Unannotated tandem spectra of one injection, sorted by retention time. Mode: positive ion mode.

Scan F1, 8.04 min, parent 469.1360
minor [<20%]:
95.088,321.137,384.185,371.125,388.283,464.866,189.137,407.302,370.200,269.170,307.120,419.231,434.215,429.129,133.085,212.046,351.147,260.066,102.095,453.238,360.196,340.193,388.092,204.148,255.194
major [>20%]:
411.200,412.206,301.152

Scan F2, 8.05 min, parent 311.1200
minor [<20%]:
111.082,135.080,178.129,178.137,131.083,187.114,268.137,135.119,193.110,131.091,95.093,149.135,121.102,135.109,117.081,182.123,170.068,121.063,115.911,125.011,125.058,196.090,149.104
major [>20%]:
177.127,205.127,159.115,149.095,205.117

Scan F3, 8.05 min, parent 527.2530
major [>20%]:
133.083,499.747,179.083,180.139,321.174,381.170,370.175,97.102,124.106,246.117,426.791,444.237,140.069,175.133,279.124,376.172,263.120,467.240,250.209,261.109,281.110,302.253,303.157,423.254,461.195,477.818,495.767,90.060

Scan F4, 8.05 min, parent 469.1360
minor [<20%]:
369.751,313.084,345.203,189.057,207.068,412.493,334.114,133.100,428.245,206.195,397.277,213.157,311.096,303.197,253.172,428.179,441.169,252.079,79.052,341.888,125.093,283.228,426.257,161.054,249.171
major [>20%]:
411.199,347.115,412.211

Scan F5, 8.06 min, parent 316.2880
minor [<20%]:
117.066,138.967,79.058,133.020,150.097,184.961,123.076,163.116,187.149
major [>20%]:
106.088,106.093,148.111,155.087,270.210,271.215,95.086,246.119,255.227,296.143,109.110,233.171,190.069,185.092,298.199,163.091,206.145,212.158,139.015

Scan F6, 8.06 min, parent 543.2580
major [>20%]:
359.186,372.339,331.157,397.110,462.270,133.082,258.135,211.193,463.132,442.799,434.303,499.277,407.170,514.249,433.238,185.086,447.230,497.260,383.144,438.257,374.266,171.121,345.133,346.144,462.318,292.094,380.228,398.137

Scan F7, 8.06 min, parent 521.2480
major [>20%]:
491.288,271.141,338.301,512.251,479.249,288.147,397.238,521.248,187.159,453.257,205.116,303.150,411.211,498.282,83.085,242.095,113.116,243.126,421.156,352.111,359.190,388.266,405.010,458.340,492.756,512.268,351.194,240.120

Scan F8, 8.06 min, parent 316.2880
minor [<20%]:
137.101,189.129,191.108,81.070,275.125,125.071,258.151,105.068,149.092,173.138,125.100,143.086
major [>20%]:
235.110,106.094,88.076,255.235,290.092,235.215,106.081,235.125,149.064,253.178,103.054,145.099,119.089,164.050,167.105,217.185

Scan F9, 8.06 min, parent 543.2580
minor [<20%]:
136.051,391.205,461.154,133.086,339.900,417.252,482.207,245.124,371.117,484.227,493.015,103.079,198.148,223.132,288.142,275.153,514.766,95.087,274.986,397.246,485.169,503.141,521.284
major [>20%]:
543.263,512.289,177.112,161.043,280.156

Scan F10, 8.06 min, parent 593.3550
minor [<20%]:
426.182,171.053,133.094,408.197,262.106,531.262,190.131,529.777,201.026,457.234,534.266,403.089,465.148,535.243,549.217,560.286,177.114,379.137,125.046,225.038,281.138,424.182,452.260,549.235
major [>20%]:
425.180,425.193,348.205,489.135

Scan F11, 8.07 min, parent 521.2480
major [>20%]:
315.167,480.129,408.734,283.166,329.164,149.139,435.126,412.214,362.166,297.145,271.142,338.303,354.128,408.230,492.225,227.113,288.222,362.229,291.207,335.154,504.274,227.096,305.131,416.090,339.220,153.119,382.160,187.029

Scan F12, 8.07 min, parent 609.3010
minor [<20%]:
349.197,592.296,467.316,306.017,170.122,505.310,591.480,288.149,444.939,398.194,470.004,228.132,328.163,483.956,529.238,549.201,565.256,341.244,565.165,340.139,369.288,477.210,565.304,89.058,410.264,529.213,606.579
major [>20%]:
609.309

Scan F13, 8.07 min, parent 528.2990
major [>20%]:
483.182,133.090,247.180,327.212,229.055,478.209,510.236,511.352,485.292,294.117,492.271,171.108,493.271,266.211,387.227,307.220,412.285,283.172,347.159,510.373,133.094,404.159,453.730,458.336,199.137,235.143,443.130,327.149

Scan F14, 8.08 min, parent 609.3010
major [>20%]:
441.161,355.081,532.211,446.248,564.383,563.205,360.172,263.139,336.319,326.096,578.348,383.720,580.307,447.145,301.201,338.139,391.156,421.229,483.146,566.331,581.167,321.152,330.167,358.117,533.581,131.063,177.106,431.149

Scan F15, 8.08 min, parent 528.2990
major [>20%]:
488.784,509.381,510.350,467.314,520.368,267.855,177.141,399.216,169.091,489.189,323.074,264.054,309.184,335.242,402.113,275.168,255.146,299.241,501.236,283.152,358.194,363.132,367.198,103.078,349.156,470.310,118.058,152.102

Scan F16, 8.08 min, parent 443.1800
major [>20%]:
443.185,342.179,274.222,214.091,220.076,175.155,247.098,153.096,241.160,403.082,145.103,213.145,191.108,356.187,363.234,282.149,168.910,362.119,219.108,250.083,339.135,412.114,247.113,235.105,373.221,295.200,109.091,192.147

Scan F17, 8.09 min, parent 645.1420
minor [<20%]:
403.284,515.211,157.044,383.178,569.117,587.413,454.972,545.792,112.112,367.167
major [>20%]:
645.139,265.114,229.048,89.063,413.132,251.065,604.328,371.196,207.070,334.220,215.034,147.103,251.090,171.136,457.156,205.150,215.161,486.324

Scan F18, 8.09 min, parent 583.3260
minor [<20%]:
556.295,543.149,228.104,245.111,321.229,281.216,211.104,417.716,565.278,529.230,335.303,181.095,343.154,421.206,476.946,89.062,410.234,450.283,133.980,311.155,543.167,555.315,500.946,501.254,315.093,473.238,475.741
major [>20%]:
583.335

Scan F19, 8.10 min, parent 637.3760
minor [<20%]:
181.147,283.193,306.175,477.260,601.790,237.175,479.206,344.028,382.161,577.266,384.142,531.288,401.272,428.291,455.218
major [>20%]:
469.217,469.198,207.062,470.223,525.700,449.228,208.072,410.101,408.320,509.886,347.308,467.261,265.100

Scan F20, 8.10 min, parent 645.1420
minor [<20%]:
207.076,265.121,230.063,435.118,171.140,494.743,207.063,303.229,616.335,599.162,171.153,543.067,457.155,601.773,444.186,189.063,208.084,505.217,190.060,345.130,441.150,393.205,174.037,241.160,397.162
major [>20%]:
645.151,251.092,229.047

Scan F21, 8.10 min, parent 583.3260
minor [<20%]:
335.096,532.250,409.217,553.801,173.087,442.206,511.273,294.193,409.261,434.004,526.268,294.238,543.165,207.137,271.151,420.282,542.305
major [>20%]:
583.319,543.131,331.179,570.996,401.211,409.236,239.209,368.676,99.083,411.683,556.105

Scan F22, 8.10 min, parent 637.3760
minor [<20%]:
459.709,601.388,376.245,609.838,387.180,474.768,469.227,524.286,356.156,449.241,470.193,149.015,427.201,471.236,331.160,341.179,340.188,437.237,579.253,618.660,271.118,355.090
major [>20%]:
469.204,470.222,637.375,207.069,265.110,179.039

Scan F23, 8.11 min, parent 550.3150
minor [<20%]:
452.226,483.219,507.291,293.205,98.100,266.217,387.159,307.192,390.078,456.256,243.112,278.163,278.184,383.147
major [>20%]:
381.148,382.160,468.073,383.177,381.163,365.260,506.210,382.146,339.180,383.161,171.104,366.312,306.197,478.378

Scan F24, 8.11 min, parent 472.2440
minor [<20%]:
248.167,164.149,206.047,232.185,472.241,431.223,453.514,166.081,352.140,367.189,373.188,384.221,430.292,455.219,289.224,277.088,278.205,335.224,411.217,436.253,290.171,432.238,307.169,360.222,363.157
major [>20%]:
454.262,455.263,396.219

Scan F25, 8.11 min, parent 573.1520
minor [<20%]:
307.832,385.163
major [>20%]:
229.047,208.104,371.085,291.127,460.225,230.043,538.301,265.101,554.761,345.184,379.204,207.062,246.189,261.150,258.245,313.229,115.008,229.061,193.084,287.162,295.186,527.154,555.261,204.042,242.281,406.141

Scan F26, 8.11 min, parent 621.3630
major [>20%]:
149.023,166.025,581.137,189.098,511.280,603.534,603.506,613.355,383.198,321.129,440.280,575.321,225.130,252.120,171.128,376.167,571.322,581.114,114.036,208.068,274.133,352.160,449.243,499.226,207.058,257.101,604.525,210.076

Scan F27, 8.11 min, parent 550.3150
minor [<20%]:
494.731,345.194,452.107,273.188,451.237,532.261,265.219,466.266,545.608,351.199,504.232,247.158,346.211,510.274,383.151,305.161,354.172,179.074,229.136,469.098
major [>20%]:
382.159,381.165,382.177,383.165,380.281,381.148,137.079,231.168

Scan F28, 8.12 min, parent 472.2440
minor [<20%]:
373.189,372.178,352.150,396.233,396.214,221.087,257.093,362.864,379.119,455.283,344.225,431.225,388.739,149.024,230.161,310.154,384.228,436.242,173.139,354.912,280.156,175.029,177.067,225.166
major [>20%]:
454.258,454.277,455.263,109.106

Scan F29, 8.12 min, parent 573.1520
minor [<20%]:
185.104,290.141,530.291,275.032,389.676,343.223,533.217,189.034,527.313,543.284,117.052,326.234
major [>20%]:
229.048,207.065,544.806,149.033,370.102,489.231,179.109,453.121,191.922,309.089,446.719,374.219,454.163,140.103,263.115,408.129

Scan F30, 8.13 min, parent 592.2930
minor [<20%]:
404.214,437.214,418.213,423.197,211.098,561.287,415.999,342.136,426.195,415.261,351.200,225.115,477.202,547.208,426.212,277.194,186.123,511.950,365.662,551.290,422.366,200.097,413.122,492.265,575.329
major [>20%]:
425.178,425.193,315.156

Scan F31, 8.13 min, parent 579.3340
minor [<20%]:
363.099,481.262,203.116,254.115,335.158,477.285,308.861,539.314,155.116,237.175,392.256,522.338,362.172,319.079,481.194,439.062,479.205,529.331,543.358,562.357,373.195,504.276,265.107,304.121
major [>20%]:
579.331,194.087,338.107,404.755

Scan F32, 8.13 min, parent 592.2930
minor [<20%]:
470.056,452.254,338.213,423.199,425.162,319.194,411.219,325.243,575.315,521.360,493.113,551.307,553.204,501.099,363.803,418.223,375.197,165.053,261.164,411.202,429.216,583.301,288.237,546.255,363.162,377.750
major [>20%]:
425.186

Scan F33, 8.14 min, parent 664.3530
minor [<20%]:
582.965,364.128,607.192,86.097,330.084,379.200,555.746,445.224,562.285,590.115,568.273,629.356,280.103,122.029,218.124,370.199,219.141,244.138,647.356,284.026,327.148,647.182,96.079,510.300,57.036,393.230,328.135
major [>20%]:
664.351

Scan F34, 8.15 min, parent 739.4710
major [>20%]:
559.302,721.328,670.414,355.137,725.523,402.177,341.863,411.206,415.235,447.227,243.154,708.596,226.149,282.005,265.109,697.375,724.512,598.707,555.938,654.979,722.319,215.130,375.182,697.175,227.091,333.138,464.537,588.225

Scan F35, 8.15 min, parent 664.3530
minor [<20%]:
304.141,310.185,149.021,452.127
major [>20%]:
379.208,572.205,583.696,646.437,503.242,532.299,610.192,289.116,582.344,395.173,491.288,565.963,598.145,581.151,144.840,359.268,367.182,294.238,320.161,431.229,460.279,295.134,420.197,446.196

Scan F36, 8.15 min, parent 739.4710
minor [<20%]:
552.646,632.841,658.940,677.422,205.039,646.349,618.001,366.178,683.234,179.073,471.253,717.389,563.183,330.985,347.055,568.722,227.089,395.112,409.302,439.185,613.269,695.362,714.347,409.181,640.334,210.106,412.217
major [>20%]:
739.481

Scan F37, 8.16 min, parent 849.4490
minor [<20%]:
830.465,419.167,808.268,659.302,809.121,403.227,191.122,553.270,621.868,651.800,817.418,235.156,733.183,409.294,436.250,478.200,675.329,689.941,694.186,752.374,819.183,210.080,424.137,669.258,768.195,829.382,231.114
major [>20%]:
849.449

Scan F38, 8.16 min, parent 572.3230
major [>20%]:
550.345,506.347,384.252,525.196,555.324,554.267,451.541,397.235,531.156,443.302,87.041,401.068,421.216,133.084,402.260,484.281,373.126,425.157,426.122,392.266,290.125,157.108,388.962,458.165,534.276,537.288,89.062,281.170

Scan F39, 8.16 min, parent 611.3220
minor [<20%]:
211.100,227.129,437.221,423.216,437.207,189.128,271.127,303.081,428.222,503.231,152.106,441.230,475.244,106.051,133.085,425.212,554.702,606.320,134.092,485.252,553.356,574.259,129.073,243.211,291.094
major [>20%]:
423.242,424.266,594.370

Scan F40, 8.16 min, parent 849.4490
minor [<20%]:
626.398,634.299,207.063,792.029,562.995,805.911,682.455,697.460,346.182,245.246,464.236,581.324,714.729,720.851,160.070,307.164,461.276,470.249,831.891,409.181,616.776,692.914,718.994,720.282,813.311,351.657,558.200
major [>20%]:
849.451

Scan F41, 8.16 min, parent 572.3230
major [>20%]:
413.240,554.446,133.083,139.084,171.112,229.052,167.020,272.142,100.120,485.161,402.233,554.333,185.061,269.111,321.159,131.038,391.707,513.310,167.092,399.136,436.242,231.122,415.231,565.267,197.157,205.077,247.095,362.156

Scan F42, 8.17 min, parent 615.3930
major [>20%]:
264.099,97.106,283.060,615.399,541.198,328.069,445.372,385.194,165.095,273.131,305.164,489.174,407.166,215.099,573.620,207.072,317.077,367.932,516.311,129.025,166.088,473.213,419.702,442.685,445.170,529.358,120.090,213.116

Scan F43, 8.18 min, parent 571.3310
major [>20%]:
89.059,383.249,571.335,364.229,121.103,511.269,271.083,537.409,375.204,427.231,171.105,553.339,528.388,303.134,400.708,531.139,533.775,177.118,484.263,535.831,175.097,531.312,133.083,307.171,385.202,401.185,412.761,413.342

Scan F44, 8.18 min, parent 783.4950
minor [<20%]:
714.343,310.185,626.225,99.048,321.179,596.364,349.222,408.160,648.114,354.269,650.204,757.437,565.310,658.846,774.918,680.422,689.640,741.216,387.196,416.965,420.023,692.412,278.226,391.234,427.118,557.313,608.745
major [>20%]:
783.502

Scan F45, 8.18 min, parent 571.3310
major [>20%]:
571.339,171.102,136.134,133.082,327.220,373.684,553.449,276.175,488.161,452.138,531.290,553.228,443.177,200.112,121.101,182.072,222.176,248.171,284.228,448.313,515.333,130.108,196.170,335.175,149.133,289.141,325.128,97.062

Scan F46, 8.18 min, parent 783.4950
minor [<20%]:
164.111,743.214,516.239,767.244,776.418,640.961,653.429,766.693,370.297,535.281,598.288,408.269,579.346,484.178,546.579,633.120,766.233,508.178,341.054,396.132,501.118,152.109,273.164,315.141,493.112,774.961,582.379
major [>20%]:
783.502

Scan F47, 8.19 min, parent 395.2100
major [>20%]:
198.148,313.262,121.072,134.102,341.258,355.188,355.120,182.159,207.121,171.117,247.105,252.233,377.269,307.235,378.230,147.112,171.042,171.078,275.147,354.249,388.828,125.998,249.101,309.163,167.116,203.145,268.167,291.133

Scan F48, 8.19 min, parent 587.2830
major [>20%]:
587.277,401.231,579.315,101.118,558.279,420.217,325.215,557.728,133.091,410.392,275.132,207.063,89.065,452.179,547.211,413.136,571.399,304.155,558.785,569.343,464.167,303.051,386.157,385.183,549.249,163.076,372.228,440.187

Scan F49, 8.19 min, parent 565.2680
major [>20%]:
133.093,293.148,461.197,404.101,547.755,536.763,193.147,536.257,265.141,368.174,464.856,343.100,366.703,434.747,167.111,425.242,112.117,475.099,535.301,409.299,167.088,487.271,151.125,369.715,397.173,413.077,494.262,526.348

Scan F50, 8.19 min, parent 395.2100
major [>20%]:
395.206,355.183,219.156,267.013,153.099,275.170,239.080,333.239,148.061,275.138,322.009,145.059,273.146,311.165,239.110,244.180,355.145,226.151,157.007,309.180,378.222,225.132,355.252,199.020,198.147,252.212,107.068,279.055

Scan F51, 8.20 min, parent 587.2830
major [>20%]:
578.807,413.197,420.661,385.200,405.217,177.112,571.255,304.871,141.083,489.227,128.074,209.091,221.192,490.957,440.164,445.712,558.280,355.087,429.212,279.167,391.240,307.163,327.210,343.164,429.097,569.350,425.270,446.934

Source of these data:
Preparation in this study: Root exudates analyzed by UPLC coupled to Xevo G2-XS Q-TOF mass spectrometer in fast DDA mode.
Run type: pooled QC
Title: CoverCrop RootExudates LCMS/MS DDA
